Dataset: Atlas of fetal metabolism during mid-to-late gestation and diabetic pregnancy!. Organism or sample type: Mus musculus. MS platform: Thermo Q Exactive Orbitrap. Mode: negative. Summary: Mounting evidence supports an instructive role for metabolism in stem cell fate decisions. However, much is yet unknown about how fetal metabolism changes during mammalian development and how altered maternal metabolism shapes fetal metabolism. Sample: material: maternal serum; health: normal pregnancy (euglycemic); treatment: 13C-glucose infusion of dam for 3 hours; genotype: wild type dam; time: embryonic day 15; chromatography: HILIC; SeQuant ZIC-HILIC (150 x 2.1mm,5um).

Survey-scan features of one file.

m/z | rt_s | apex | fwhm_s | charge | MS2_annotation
89.0003 | 252 | 3.5e6 | 12 | 1 |
190.0505 | 252 | 3.4e6 | 28 | 1 |
188.0438 | 252 | 1.7e6 | 28 | - |
91.0384 | 252 | 1.5e6 | 28 | 1 |
189.0473 | 252 | 1.1e6 | 28 | - |
189.0549 | 252 | 6.8e5 | 31 | 1 |
91.0295 | 255 | 2.3e7 | 34 | - |
89.0321 | 255 | 3.6e6 | 25 | 1 |
89.0455 | 255 | 2.4e6 | 21 | - |
92.0428 | 255 | 9.8e5 | 34 | - |
89.0285 | 255 | 6.2e5 | 22 | - |
92.0097 | 255 | 5.7e5 | 46 | - |
89.0137 | 258 | 3.3e6 | 16 | 1 |
89.0315 | 258 | 1.9e6 | 16 | - |
89.0258 | 258 | 1.8e6 | 28 | - |
160.0599 | 258 | 1.1e6 | 53 | - |
92.0234 | 258 | 1.0e6 | 25 | - |
92.0566 | 258 | 8.1e5 | 21 | - |
89.0268 | 258 | 5.9e5 | 34 | - |
89.0448 | 261 | 2.8e6 | 25 | - |
135.0296 | 261 | 1.9e6 | 31 | 1 |
89.0348 | 261 | 7.2e5 | 34 | - |
130.0857 | 264 | 1.8e7 | 44 | - |
193.0702 | 264 | 4.3e6 | 28 | 1 |
89.0003 | 267 | 2.1e6 | 19 | - |
89.0143 | 267 | 1.7e6 | 9 | - |
116.0336 | 267 | 7.4e5 | 28 | 1 |
152.0006 | 270 | 3.3e6 | 19 | 1 |
89.0327 | 270 | 2.0e6 | 28 | 1 |
196.0713 | 270 | 1.8e6 | 34 | 1 |
119.0333 | 270 | 1.0e6 | 47 | - |
92.0328 | 274 | 4.2e7 | 22 | - |
91.0296 | 274 | 1.0e7 | 16 | - |
128.0337 | 274 | 3.0e6 | 28 | 1 |
103.0133 | 274 | 1.9e6 | 16 | 1 |
131.0890 | 276 | 1.2e6 | 41 | 1 |
306.0566 | 276 | 9.8e5 | 28 | 1 |
90.0262 | 283 | 1.1e7 | 22 | - |
155.0082 | 283 | 1.4e6 | 28 | - |
178.0705 | 283 | 1.3e6 | 28 | 1 |
146.9643 | 283 | 1.0e6 | 22 | - |
189.0777 | 286 | 7.8e5 | 25 | - |
250.0668 | 286 | 6.4e5 | 22 | 1 |
148.0422 | 289 | 5.7e6 | 19 | - |
187.0709 | 289 | 2.5e6 | 25 | - |
188.0742 | 289 | 6.5e5 | 25 | - |
144.0286 | 292 | 6.2e5 | 22 | 1 |
146.0443 | 295 | 3.4e6 | 25 | 1 |
203.0812 | 298 | 7.1e6 | 28 | 1 |
189.0389 | 302 | 6.8e5 | 19 | 1 |
124.9898 | 305 | 7.0e6 | 27 | 1 |
325.0349 | 311 | 1.7e6 | 18 | 1 |
199.0663 | 311 | 6.0e5 | 34 | 1 |
199.0361 | 314 | 6.4e7 | 34 | 1 |
399.0808 | 314 | 2.3e7 | 24 | 1 |
407.0666 | 314 | 6.9e5 | 24 | 1 |
421.0629 | 317 | 8.3e5 | 37 | 1 |
242.0770 | 317 | 6.9e5 | 27 | 1 |
621.1069 | 317 | 5.6e5 | 21 | 1 |
163.0596 | 320 | 3.5e6 | 30 | 1 |
391.0632 | 323 | 2.8e6 | 21 | 1 |
383.0451 | 326 | 6.6e5 | 18 | 1 |
116.0701 | 329 | 1.1e7 | 24 | 1 |
191.0183 | 329 | 1.0e7 | 36 | 1 |
129.0177 | 329 | 4.1e6 | 36 | 1 |
243.0611 | 329 | 1.8e6 | 36 | 1 |
443.1053 | 329 | 1.0e6 | 30 | 1 |
173.0552 | 329 | 5.7e5 | 40 | 1 |
151.0246 | 335 | 2.7e6 | 43 | 1 |
351.0697 | 335 | 1.4e6 | 27 | 1 |
373.0013 | 344 | 5.7e5 | 34 | 1 |
179.0546 | 347 | 1.5e6 | 30 | 1 |
114.0545 | 350 | 6.2e6 | 24 | 1 |
88.0388 | 350 | 2.6e6 | 12 | 1 |
249.0063 | 350 | 5.6e5 | 24 | 1 |
187.1073 | 350 | 5.6e5 | 27 | 1 |
180.0651 | 356 | 9.3e6 | 25 | 1 |
131.0446 | 356 | 3.2e6 | 28 | 1 |
383.1209 | 356 | 8.8e5 | 21 | 1 | Tyrosine, C9H11NO3 [2M+Na-2H]-
391.1530 | 356 | 6.3e5 | 21 | 1 |
312.1189 | 356 | 5.2e5 | 21 | 1 |
135.0283 | 368 | 4.9e6 | 55 | 1 |
222.0970 | 368 | 7.0e5 | 25 | 1 |
173.0916 | 372 | 1.6e6 | 22 | 1 |
163.0233 | 378 | 7.0e5 | 46 | 1 |
335.0482 | 384 | 1.5e7 | 28 | 1 | C10H7N8O6-
357.0299 | 387 | 9.7e5 | 19 | 1 | C10H6N8NaO6-
96.9682 | 390 | 5.8e6 | 9 | - |
80.9153 | 390 | 1.6e6 | 13 | - |
98.9652 | 394 | 4.3e6 | 10 | - |
279.0029 | 394 | 5.8e5 | 21 | 1 |
252.8830 | 394 | 5.4e5 | 15 | - |
254.8809 | 394 | 5.4e5 | 18 | - |
246.9461 | 397 | 5.5e6 | 18 | 1 |
118.0489 | 397 | 6.3e5 | 15 | - |
260.9968 | 397 | 5.6e5 | 21 | 1 |
167.0194 | 400 | 8.8e7 | 21 | 1 |
208.9332 | 400 | 2.0e6 | 15 | - |
202.9963 | 400 | 1.3e6 | 15 | - |
168.0169 | 400 | 1.2e6 | 21 | 1 |
